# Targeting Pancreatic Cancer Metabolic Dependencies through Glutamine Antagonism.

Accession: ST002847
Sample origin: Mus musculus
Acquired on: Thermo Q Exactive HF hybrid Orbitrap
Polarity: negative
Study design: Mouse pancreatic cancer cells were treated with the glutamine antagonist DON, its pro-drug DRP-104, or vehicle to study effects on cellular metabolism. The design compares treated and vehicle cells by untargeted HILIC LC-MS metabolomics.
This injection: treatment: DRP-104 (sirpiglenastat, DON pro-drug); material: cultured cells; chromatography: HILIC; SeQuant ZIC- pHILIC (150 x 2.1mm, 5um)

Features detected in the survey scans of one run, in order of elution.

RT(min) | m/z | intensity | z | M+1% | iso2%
8.97 | 215.0916 | 2.7e4 | - | - | -
8.99 | 127.9831 | 1.7e5 | - | - | -
8.99 | 78.0172 | 5.3e4 | - | - | -
8.99 | 361.9713 | 4.2e4 | - | - | -
8.99 | 487.5343 | 3.5e4 | - | - | -
8.99 | 187.0967 | 3.4e4 | - | - | -
9.01 | 233.1399 | 6.3e4 | - | - | -
9.01 | 230.0775 | 5.7e4 | - | - | -
9.01 | 157.0496 | 3.6e4 | - | - | -
9.04 | 116.0933 | 1.3e5 | - | - | -
9.04 | 116.0472 | 8.6e4 | - | - | -
9.04 | 134.8641 | 7.5e4 | - | - | -
9.04 | 121.8849 | 6.5e4 | - | - | -
9.04 | 122.1084 | 5.7e4 | - | - | -
9.04 | 121.8635 | 5.2e4 | - | - | -
9.04 | 77.9956 | 4.4e4 | - | - | -
9.04 | 78.0069 | 3.9e4 | - | - | -
9.04 | 78.0179 | 3.8e4 | - | - | -
9.04 | 121.9083 | 3.2e4 | - | - | -
9.04 | 362.2171 | 2.9e4 | - | - | -
9.06 | 94.9959 | 1.1e5 | - | - | -
9.06 | 166.0929 | 8.3e4 | - | - | -
9.06 | 233.0116 | 5.3e4 | - | - | -
9.09 | 116.0925 | 7.0e4 | - | - | -
9.09 | 77.9934 | 3.4e4 | - | - | -
9.09 | 165.9784 | 3.3e4 | - | - | -
9.09 | 121.9066 | 3.1e4 | - | - | -
9.09 | 121.0809 | 3.0e4 | - | - | -
9.11 | 129.0122 | 1.2e5 | - | - | -
9.11 | 94.9627 | 1.1e5 | - | - | -
9.11 | 166.0146 | 8.4e4 | - | - | -
9.11 | 91.0051 | 4.2e4 | - | - | -
9.11 | 493.1708 | 3.0e4 | - | - | -
9.11 | 281.9983 | 2.7e4 | - | - | -
9.15 | 127.9833 | 1.4e5 | - | - | -
9.15 | 114.0326 | 9.0e4 | - | - | -
9.15 | 304.0655 | 7.7e4 | - | - | -
9.15 | 78.0051 | 2.9e4 | - | - | -
9.18 | 179.0341 | 1.0e5 | 1 | 10 | -
9.18 | 115.0581 | 1.0e5 | - | - | -
9.18 | 106.0398 | 9.1e4 | - | - | -
9.18 | 166.0150 | 8.0e4 | - | - | -
9.18 | 225.9078 | 7.1e4 | - | - | -
9.18 | 91.0370 | 3.5e4 | - | - | -
9.18 | 76.9566 | 2.9e4 | - | - | -
9.20 | 121.9033 | 3.8e4 | - | - | -
9.20 | 179.0552 | 2.9e4 | - | - | -
9.22 | 194.8678 | 1.3e5 | - | - | -
9.22 | 135.0437 | 3.1e4 | - | - | -
9.26 | 169.0974 | 1.3e5 | 1 | 8 | -
9.26 | 206.0461 | 9.6e4 | - | - | -
9.26 | 288.0208 | 5.2e4 | - | - | -
9.26 | 227.9055 | 4.0e4 | - | - | -
9.28 | 121.8593 | 3.8e4 | - | - | -
9.28 | 78.0151 | 3.3e4 | - | - | -
9.28 | 155.9455 | 2.8e4 | - | - | -
9.30 | 120.0928 | 4.0e4 | - | - | -
9.32 | 105.0180 | 1.1e5 | - | - | -
9.32 | 114.0774 | 9.0e4 | - | - | -
9.32 | 194.9390 | 3.8e4 | - | - | -
9.34 | 172.9973 | 3.5e4 | - | - | -
9.34 | 121.9035 | 3.5e4 | - | - | -
9.36 | 94.9630 | 1.2e5 | - | - | -
9.36 | 196.8660 | 1.1e5 | - | - | -
9.36 | 195.9994 | 4.2e4 | - | - | -
9.36 | 145.0607 | 3.6e4 | - | - | -
9.36 | 77.9930 | 3.2e4 | - | - | -
9.38 | 127.8961 | 5.0e4 | - | - | -
9.40 | 94.9963 | 1.1e5 | - | - | -
9.40 | 166.0917 | 8.0e4 | - | - | -
9.40 | 149.0446 | 3.1e4 | - | - | -
9.45 | 175.0716 | 5.8e4 | - | - | -
9.47 | 151.0604 | 5.8e4 | - | - | -
9.47 | 367.1170 | 2.9e4 | - | - | -
9.49 | 140.0705 | 1.1e5 | - | - | -
9.49 | 127.9824 | 7.4e4 | - | - | -
9.49 | 121.8791 | 4.2e4 | - | - | -
9.49 | 93.0333 | 4.1e4 | - | - | -
9.49 | 121.8568 | 4.0e4 | - | - | -
9.49 | 121.9010 | 3.9e4 | - | - | -
9.49 | 78.0136 | 3.0e4 | - | - | -
9.49 | 78.0022 | 3.0e4 | - | - | -
9.49 | 77.9906 | 2.8e4 | - | - | -
9.52 | 180.0216 | 1.3e5 | - | - | -
9.52 | 190.0453 | 8.8e4 | - | - | -
9.52 | 166.0142 | 7.2e4 | - | - | -
9.52 | 212.0226 | 7.1e4 | - | - | -
9.52 | 151.0599 | 3.7e4 | - | - | -
9.52 | 111.0075 | 3.5e4 | - | - | -
9.52 | 157.0497 | 3.3e4 | - | - | -
9.54 | 212.0750 | 1.9e5 | - | - | -
9.54 | 189.0898 | 1.8e5 | - | - | -
9.54 | 94.9959 | 1.0e5 | - | - | -
9.54 | 265.0435 | 3.0e4 | - | - | -
9.56 | 401.1804 | 1.6e5 | 1 | 6 | 66
9.56 | 259.1292 | 1.2e5 | 1 | 10 | -
9.56 | 242.0402 | 5.3e4 | - | - | -
9.56 | 121.8809 | 5.0e4 | - | - | -
9.56 | 392.1666 | 4.1e4 | - | - | -
9.56 | 78.0152 | 3.9e4 | - | - | -
